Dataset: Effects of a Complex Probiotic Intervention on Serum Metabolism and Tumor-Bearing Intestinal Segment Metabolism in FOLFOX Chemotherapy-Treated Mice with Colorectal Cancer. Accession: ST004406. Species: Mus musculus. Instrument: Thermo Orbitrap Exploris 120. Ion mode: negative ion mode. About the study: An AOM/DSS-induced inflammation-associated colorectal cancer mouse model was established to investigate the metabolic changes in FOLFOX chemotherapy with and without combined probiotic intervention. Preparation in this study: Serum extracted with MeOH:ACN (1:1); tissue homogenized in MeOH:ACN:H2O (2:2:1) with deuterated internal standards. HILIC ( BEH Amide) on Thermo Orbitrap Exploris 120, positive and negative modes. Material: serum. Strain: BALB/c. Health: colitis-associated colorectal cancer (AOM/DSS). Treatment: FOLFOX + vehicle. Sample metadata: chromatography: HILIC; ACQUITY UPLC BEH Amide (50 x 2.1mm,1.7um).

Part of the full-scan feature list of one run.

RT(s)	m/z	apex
182	412.956	2.2e5
182	71.014	2.2e5
182	140.035	1.9e5
182	221.984	1.7e5
182	411.999	1.4e5
182	151.061	1.4e5
182	146.082	1.4e5
182	221.154	1.3e5
182	173.056	1.3e5
182	200.032	1.2e5
182	352.212	1.2e5
182	265.074	1.2e5
182	147.946	1.2e5
182	238.092	1.2e5
182	99.008	1.2e5
182	299.001	1.1e5
182	379.225	1.1e5
182	218.021	9.8e4
182	630.901	9.3e4
182	171.027	9.2e4
182	465.968	8.5e4
182	494.955	8.1e4
182	495.304	7.7e4
182	215.014	7.5e4
182	184.061	6.8e4
182	170.045	6.4e4
182	207.050	5.7e4
182	768.812	5.6e4
182	188.056	5.1e4
182	145.098	4.8e4
182	86.024	4.6e4
182	206.066	4.4e4
182	592.932	4.0e4
182	390.294	3.5e4
182	130.050	3.5e4
182	123.019	3.4e4
182	166.050	3.3e4
182	408.910	1.9e6
182	187.001	1.7e6
182	506.887	1.5e6
182	646.874	1.4e6
182	686.809	1.3e6
182	226.048	1.2e6
182	310.933	1.2e6
182	128.071	1.1e6
182	392.879	9.2e5
182	588.832	9.0e5
182	226.082	7.9e5
182	784.785	7.9e5
182	410.001	7.0e5
182	142.975	6.9e5
182	294.902	6.4e5
182	490.856	6.4e5
182	507.979	6.1e5
182	604.864	5.0e5
182	744.851	4.7e5
182	114.980	4.7e5
182	407.986	4.5e5
182	434.947	4.5e5
182	253.092	4.3e5
182	159.965	4.1e5
182	336.970	3.9e5
182	246.020	3.3e5
182	882.763	3.2e5
182	158.969	3.1e5
182	605.957	2.6e5
182	228.063	2.6e5
182	532.923	2.4e5
182	648.850	2.3e5
182	353.208	2.3e5
182	454.917	2.2e5
182	338.928	2.1e5
182	314.979	2.1e5
182	137.996	2.0e5
182	552.897	1.9e5
182	436.905	1.9e5
182	201.016	1.9e5
182	238.993	1.9e5
182	75.008	1.8e5
182	510.932	1.8e5
182	480.931	1.7e5
182	172.985	1.7e5
182	142.020	1.7e5
182	391.151	1.5e5
182	509.977	1.4e5
182	550.876	1.4e5
182	982.727	1.4e5
182	212.956	1.4e5
182	356.940	1.3e5
182	980.740	1.3e5
182	267.090	1.3e5
182	452.900	1.3e5
182	196.059	1.2e5
182	181.071	1.2e5
182	283.105	1.2e5
182	256.058	1.2e5
182	381.240	1.1e5
182	824.722	1.1e5
182	377.209	1.1e5
182	742.775	1.0e5
182	436.944	1.0e5
182	262.048	9.9e4
182	453.895	9.7e4
182	310.009	9.7e4
182	840.751	9.0e4
182	199.001	8.2e4
182	1080.707	8.1e4
182	159.029	8.0e4
182	670.835	7.9e4
182	744.776	7.7e4
182	510.883	7.5e4
182	737.787	7.4e4
182	97.977	7.3e4
182	160.992	7.2e4
182	756.763	7.2e4
182	287.051	7.0e4
182	396.979	6.9e4
182	924.691	6.9e4
182	149.944	6.5e4
182	338.968	6.2e4
182	171.006	6.1e4
182	355.918	5.9e4
182	380.256	5.9e4
182	689.783	5.8e4
182	826.718	5.8e4
182	806.745	5.7e4
182	210.088	5.7e4
182	757.758	5.6e4
182	161.963	5.6e4
182	842.751	5.5e4
182	707.772	5.5e4
182	122.024	5.5e4
182	132.946	5.1e4
182	110.024	4.9e4
182	103.956	4.5e4
182	468.922	4.5e4
182	494.853	4.4e4
182	512.931	4.1e4
182	116.978	4.0e4
182	144.066	3.9e4
183	242.043	3.3e5
183	179.038	2.5e5
183	217.011	2.3e5
183	215.007	2.0e5
183	294.119	1.8e5
183	381.083	1.8e5
183	267.074	1.4e5
183	644.798	1.2e5
183	296.900	1.2e5
183	235.121	1.2e5
183	235.083	1.0e5
183	147.030	9.6e4
183	137.024	9.0e4
183	886.734	8.4e4
183	154.062	7.9e4
183	197.092	7.6e4
183	223.027	6.6e4
183	787.767	6.3e4
183	202.938	5.5e4
183	148.040	5.0e4
183	509.861	3.7e4
183	566.898	3.6e4
184	378.241	6.3e4
184	134.047	5.9e4
184	255.239	5.5e4
184	283.067	1.8e6
184	119.035	9.0e5
184	363.073	3.8e5
184	381.044	2.6e5
184	219.986	2.2e5
184	350.868	1.7e5
184	154.037	1.1e5
184	546.822	1.0e5
184	362.077	9.8e4
184	419.063	6.2e4
184	726.744	5.8e4
184	115.003	5.7e4
184	139.026	5.1e4
184	433.235	2.5e4
185	448.845	1.3e5
185	252.892	9.3e4
185	628.768	6.0e4
185	530.791	5.7e4
185	117.954	5.2e4
185	450.844	5.1e4
185	548.820	4.9e4
185	133.014	4.4e4
185	352.866	4.3e4
185	199.969	3.2e4
185	224.958	3.0e4
185	492.834	2.6e4
185	311.295	2.1e4
186	187.072	7.1e5
186	334.837	1.2e5
186	296.099	1.0e5
186	432.814	6.9e4
186	139.051	6.1e4
186	132.867	5.0e4
186	591.807	4.1e4
186	336.835	3.5e4
